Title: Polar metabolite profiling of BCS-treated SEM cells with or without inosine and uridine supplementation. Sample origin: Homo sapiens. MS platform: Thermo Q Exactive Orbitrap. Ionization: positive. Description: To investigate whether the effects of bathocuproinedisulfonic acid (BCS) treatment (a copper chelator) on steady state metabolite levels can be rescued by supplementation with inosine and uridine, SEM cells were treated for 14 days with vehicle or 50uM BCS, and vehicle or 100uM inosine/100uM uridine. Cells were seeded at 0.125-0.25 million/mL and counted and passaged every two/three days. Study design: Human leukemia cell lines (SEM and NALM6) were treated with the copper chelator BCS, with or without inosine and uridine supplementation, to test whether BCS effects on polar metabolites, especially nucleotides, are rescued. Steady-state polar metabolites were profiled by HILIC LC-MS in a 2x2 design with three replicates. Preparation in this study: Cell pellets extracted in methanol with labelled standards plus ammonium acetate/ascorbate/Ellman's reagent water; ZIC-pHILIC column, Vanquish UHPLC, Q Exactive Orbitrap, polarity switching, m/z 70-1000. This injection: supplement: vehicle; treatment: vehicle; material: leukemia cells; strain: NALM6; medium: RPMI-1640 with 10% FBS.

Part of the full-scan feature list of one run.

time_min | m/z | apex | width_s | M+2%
11.32 | 259.021 | 2.6e5 | 15 | -
11.32 | 621.939 | 9.1e4 | 27 | -
11.32 | 174.113 | 5.6e4 | 24 | -
11.32 | 213.123 | 4.7e4 | 31 | -
11.32 | 468.389 | 4.6e4 | 12 | -
11.32 | 461.206 | 4.6e4 | 25 | -
11.32 | 256.227 | 4.5e4 | 64 | -
11.34 | 317.049 | 5.6e5 | 30 | -
11.34 | 617.696 | 1.8e5 | 15 | -
11.34 | 202.043 | 1.3e5 | 17 | -
11.34 | 486.109 | 9.4e4 | 14 | -
11.34 | 269.211 | 5.7e4 | 101 | -
11.34 | 282.279 | 5.2e4 | 15 | -
11.34 | 733.556 | 5.1e4 | 6 | -
11.34 | 342.102 | 4.6e4 | 8 | -
11.36 | 352.087 | 8.1e4 | 28 | -
11.36 | 156.138 | 6.2e4 | 8 | -
11.36 | 118.065 | 5.5e4 | 43 | -
11.36 | 228.232 | 5.5e4 | 28 | -
11.38 | 508.943 | 2.7e5 | 19 | -
11.38 | 97.027 | 9.2e4 | 19 | -
11.38 | 823.595 | 7.4e4 | 18 | -
11.38 | 147.055 | 6.7e4 | 22 | -
11.38 | 274.041 | 6.4e4 | 13 | -
11.38 | 139.002 | 6.3e4 | 12 | -
11.38 | 435.219 | 6.3e4 | 220 | -
11.38 | 184.082 | 6.0e4 | 12 | -
11.38 | 168.066 | 5.6e4 | 26 | -
11.38 | 294.115 | 5.4e4 | 31 | -
11.38 | 614.482 | 4.9e4 | 30 | -
11.38 | 97.991 | 4.9e4 | 22 | -
11.38 | 228.123 | 4.7e4 | 8 | -
11.40 | 256.030 | 5.4e5 | 18 | 20
11.40 | 289.980 | 2.5e5 | 15 | -
11.40 | 698.970 | 1.6e5 | 14 | -
11.40 | 405.006 | 1.6e5 | 18 | -
11.40 | 97.029 | 1.2e5 | 19 | -
11.40 | 290.977 | 1.0e5 | 15 | -
11.40 | 320.061 | 8.4e4 | 38 | -
11.40 | 706.655 | 6.7e4 | 21 | -
11.40 | 191.066 | 5.7e4 | 18 | -
11.40 | 448.232 | 4.7e4 | 19 | -
11.42 | 297.056 | 7.4e5 | 17 | 13
11.42 | 523.972 | 4.8e5 | 20 | 13
11.42 | 331.007 | 2.2e5 | 17 | -
11.42 | 216.019 | 1.7e5 | 20 | -
11.42 | 230.990 | 1.5e5 | 18 | -
11.42 | 193.034 | 1.1e5 | 17 | -
11.42 | 332.004 | 9.6e4 | 15 | -
11.42 | 333.002 | 9.4e4 | 19 | -
11.42 | 291.975 | 9.2e4 | 17 | -
11.42 | 716.982 | 6.3e4 | 11 | -
11.42 | 147.029 | 5.9e4 | 50 | -
11.42 | 353.997 | 4.9e4 | 5 | -
11.44 | 74.096 | 7.3e5 | 190 | -
11.44 | 310.008 | 1.9e5 | 18 | -
11.44 | 528.927 | 1.2e5 | 24 | -
11.44 | 990.915 | 1.1e5 | 13 | -
11.44 | 564.998 | 9.2e4 | 20 | -
11.44 | 176.995 | 8.9e4 | 15 | -
11.44 | 522.932 | 5.9e4 | 14 | -
11.44 | 161.165 | 4.9e4 | 27 | -
11.44 | 100.076 | 4.7e4 | 24 | -
11.46 | 389.032 | 6.3e5 | 20 | -
11.46 | 307.077 | 2.1e5 | 17 | -
11.46 | 292.982 | 1.6e5 | 17 | -
11.46 | 236.998 | 9.5e4 | 24 | -
11.46 | 335.060 | 8.7e4 | 32 | -
11.46 | 370.097 | 8.0e4 | 26 | -
11.46 | 278.012 | 4.8e4 | 13 | -
11.48 | 356.082 | 1.8e5 | 67 | -
11.48 | 524.956 | 1.0e5 | 21 | -
11.48 | 569.953 | 7.5e4 | 22 | -
11.48 | 256.042 | 7.0e4 | 14 | -
11.48 | 139.018 | 6.7e4 | 32 | -
11.48 | 720.953 | 6.3e4 | 9 | -
11.48 | 447.346 | 5.0e4 | 30 | -
11.50 | 618.073 | 4.1e5 | 57 | -
11.50 | 618.198 | 3.4e5 | 48 | -
11.50 | 269.029 | 1.1e5 | 34 | -
11.50 | 212.106 | 6.0e4 | 32 | -
11.50 | 375.053 | 5.6e4 | 13 | -
11.50 | 246.061 | 4.5e4 | 12 | -
11.52 | 357.042 | 2.3e5 | 31 | -
11.52 | 528.941 | 9.2e4 | 26 | -
11.52 | 127.039 | 5.0e4 | 19 | -
11.52 | 280.066 | 4.7e4 | 6 | -
11.54 | 264.071 | 1.6e5 | 15 | -
11.54 | 243.026 | 4.9e4 | 30 | -
11.54 | 186.149 | 4.6e4 | 19 | -
11.56 | 417.970 | 8.1e4 | 19 | -
11.56 | 286.053 | 5.0e4 | 12 | -
11.56 | 118.090 | 4.6e4 | 9 | -
11.58 | 444.031 | 2.9e5 | 31 | -
11.58 | 445.110 | 4.6e4 | 11 | -
11.58 | 367.094 | 4.6e4 | 12 | -
11.58 | 101.060 | 4.6e4 | 17 | -
11.60 | 322.992 | 5.7e5 | 26 | -
11.60 | 341.003 | 3.2e5 | 26 | -
11.60 | 617.822 | 2.9e5 | 72 | -
11.60 | 606.084 | 2.5e5 | 14 | -
11.60 | 432.055 | 7.1e4 | 14 | -
11.60 | 314.964 | 4.9e4 | 9 | -
11.60 | 439.939 | 4.9e4 | 6 | -
11.60 | 182.081 | 4.6e4 | 12 | -
11.62 | 158.081 | 5.2e4 | 17 | -
11.62 | 172.097 | 4.6e4 | 15 | -
11.62 | 156.138 | 4.5e4 | 7 | -
11.64 | 362.985 | 1.5e5 | 28 | -
11.64 | 450.066 | 4.7e4 | 13 | -
11.66 | 412.389 | 2.1e5 | 243 | -
11.66 | 308.090 | 4.7e4 | 11 | -
11.68 | 617.947 | 4.3e5 | 63 | -
11.69 | 181.090 | 6.6e4 | 96 | -
11.69 | 227.128 | 5.4e4 | 22 | -
11.69 | 488.124 | 4.7e4 | 24 | -
11.69 | 159.157 | 4.5e4 | 19 | -
11.71 | 278.087 | 3.4e5 | 11 | -
11.71 | 398.995 | 1.7e5 | 21 | -
11.71 | 706.511 | 1.5e5 | 15 | -
11.71 | 706.654 | 8.4e4 | 26 | -
11.71 | 388.254 | 6.6e4 | 117 | -
11.71 | 237.170 | 4.9e4 | 9 | -
11.71 | 137.071 | 4.6e4 | 12 | -
11.71 | 199.169 | 4.5e4 | 11 | -
11.73 | 618.323 | 2.4e5 | 63 | -
11.73 | 506.960 | 2.3e5 | 31 | -
11.73 | 618.574 | 1.0e5 | 14 | -
11.73 | 368.082 | 7.6e4 | 19 | -
11.73 | 247.045 | 5.5e4 | 14 | -
11.75 | 166.071 | 7.7e5 | 6 | -
11.75 | 258.110 | 7.3e5 | 6 | -
11.75 | 132.077 | 3.8e5 | 7 | -
11.75 | 185.092 | 2.8e5 | 7 | -
11.75 | 369.249 | 2.0e5 | 43 | -
11.75 | 319.077 | 1.7e5 | 11 | -
11.75 | 418.961 | 1.6e5 | 11 | -
11.75 | 430.089 | 7.5e4 | 8 | -
11.75 | 184.082 | 7.3e4 | 9 | -
11.75 | 125.000 | 7.1e4 | 52 | -
11.75 | 98.984 | 6.9e4 | 66 | -
11.75 | 163.079 | 6.2e4 | 85 | -
11.75 | 206.066 | 5.8e4 | 19 | -
11.75 | 280.100 | 5.6e4 | 44 | -
11.75 | 114.066 | 5.4e4 | 83 | -
11.75 | 72.044 | 4.6e4 | 87 | -
11.75 | 426.368 | 4.6e4 | 9 | -
11.75 | 158.118 | 4.5e4 | 6 | -
11.77 | 249.024 | 5.9e5 | 15 | -
11.77 | 378.066 | 5.9e5 | 20 | -
11.77 | 507.962 | 1.3e5 | 18 | -
11.77 | 621.819 | 9.6e4 | 15 | -
11.77 | 440.103 | 5.5e4 | 13 | -
11.79 | 383.021 | 6.2e5 | 21 | -
11.79 | 706.368 | 2.5e5 | 20 | -
11.79 | 286.980 | 1.6e5 | 17 | -
11.79 | 185.129 | 1.2e5 | 33 | -
11.79 | 464.081 | 1.1e5 | 12 | -
11.81 | 505.960 | 7.1e5 | 21 | -
11.81 | 271.006 | 3.6e5 | 15 | -
11.81 | 399.092 | 2.5e5 | 14 | -
11.81 | 382.078 | 2.5e5 | 18 | -
11.81 | 405.044 | 2.1e5 | 15 | -
11.81 | 546.988 | 1.8e5 | 20 | -
11.81 | 112.051 | 8.9e4 | 31 | -
11.81 | 527.941 | 8.5e4 | 21 | -
11.81 | 427.026 | 7.1e4 | 18 | -
11.81 | 381.082 | 6.9e4 | 13 | -
11.81 | 455.022 | 6.1e4 | 18 | -
11.81 | 404.048 | 5.9e4 | 11 | -
11.81 | 163.148 | 4.9e4 | 8 | -
11.83 | 706.082 | 3.1e5 | 52 | -
11.83 | 705.938 | 2.2e5 | 35 | -
11.83 | 522.988 | 7.6e4 | 21 | -
11.83 | 560.126 | 5.5e4 | 14 | -
11.83 | 409.059 | 5.5e4 | 9 | -
11.83 | 516.120 | 5.1e4 | 30 | -
11.83 | 752.513 | 4.8e4 | 31 | -
11.83 | 184.082 | 4.6e4 | 34 | -
11.85 | 263.087 | 4.3e5 | 13 | -
11.85 | 706.225 | 2.9e5 | 30 | -
11.85 | 823.595 | 1.4e5 | 25 | -
11.85 | 823.428 | 1.0e5 | 20 | -
11.85 | 344.049 | 8.0e4 | 11 | -
11.85 | 988.314 | 5.7e4 | 21 | -
11.85 | 228.123 | 5.5e4 | 8 | -
11.85 | 239.066 | 5.4e4 | 13 | -
11.85 | 88.022 | 5.2e4 | 8 | -
11.85 | 824.263 | 4.5e4 | 11 | -
11.87 | 328.075 | 3.7e5 | 12 | -
11.87 | 993.707 | 1.4e5 | 26 | -
11.87 | 705.795 | 1.1e5 | 34 | -
11.89 | 993.506 | 1.6e5 | 28 | -
11.89 | 215.081 | 1.2e5 | 54 | -
11.89 | 993.306 | 1.1e5 | 39 | -
11.89 | 181.991 | 7.1e4 | 33 | -
11.89 | 233.027 | 6.9e4 | 35 | -
11.89 | 383.217 | 4.9e4 | 26 | -
11.91 | 828.757 | 1.2e5 | 21 | -
11.91 | 823.929 | 1.1e5 | 21 | -
